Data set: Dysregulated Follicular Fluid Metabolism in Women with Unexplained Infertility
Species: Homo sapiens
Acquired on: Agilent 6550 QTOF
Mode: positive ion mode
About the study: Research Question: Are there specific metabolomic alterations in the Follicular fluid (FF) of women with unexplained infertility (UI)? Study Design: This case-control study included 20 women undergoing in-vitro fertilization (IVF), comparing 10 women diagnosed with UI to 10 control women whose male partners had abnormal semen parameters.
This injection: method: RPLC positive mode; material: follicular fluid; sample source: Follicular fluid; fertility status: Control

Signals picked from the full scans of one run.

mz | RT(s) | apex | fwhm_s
102.091 | 332 | 6.5e3 | 33
237.111 | 332 | 6.4e3 | 52
250.085 | 332 | 4.7e3 | 49
345.186 | 332 | 4.2e3 | 33
285.201 | 332 | 4.1e3 | 32
507.248 | 332 | 4.0e3 | 21
424.302 | 332 | 3.9e3 | 15
336.215 | 332 | 3.4e3 | 18
431.203 | 332 | 3.2e3 | 29
466.219 | 332 | 2.5e3 | 26
336.155 | 332 | 2.5e3 | 26
209.116 | 335 | 9.9e3 | 73
144.080 | 335 | 9.0e3 | 32
250.172 | 335 | 8.6e3 | 14
472.271 | 335 | 6.5e3 | 14
464.188 | 335 | 6.1e3 | 22
158.072 | 335 | 5.8e3 | 15
191.084 | 335 | 4.9e3 | 32
173.094 | 335 | 4.8e3 | 26
255.121 | 335 | 4.5e3 | 44
253.142 | 335 | 3.8e3 | 102
501.349 | 335 | 3.7e3 | 18
217.120 | 335 | 3.6e3 | 72
201.044 | 335 | 3.5e3 | 123
232.074 | 335 | 3.2e3 | 49
420.227 | 335 | 3.0e3 | 29
201.125 | 335 | 3.0e3 | 64
183.173 | 335 | 3.0e3 | 36
192.139 | 335 | 3.0e3 | 60
157.065 | 335 | 2.7e3 | 18
119.028 | 335 | 2.5e3 | 247
189.126 | 335 | 2.2e3 | 108
155.001 | 335 | 2.0e3 | 262
413.134 | 340 | 7.7e3 | 41
279.097 | 340 | 7.7e3 | 18
360.236 | 340 | 7.4e3 | 18
142.122 | 340 | 6.9e3 | 15
361.218 | 340 | 5.7e3 | 11
165.126 | 340 | 5.7e3 | 64
223.167 | 340 | 4.6e3 | 75
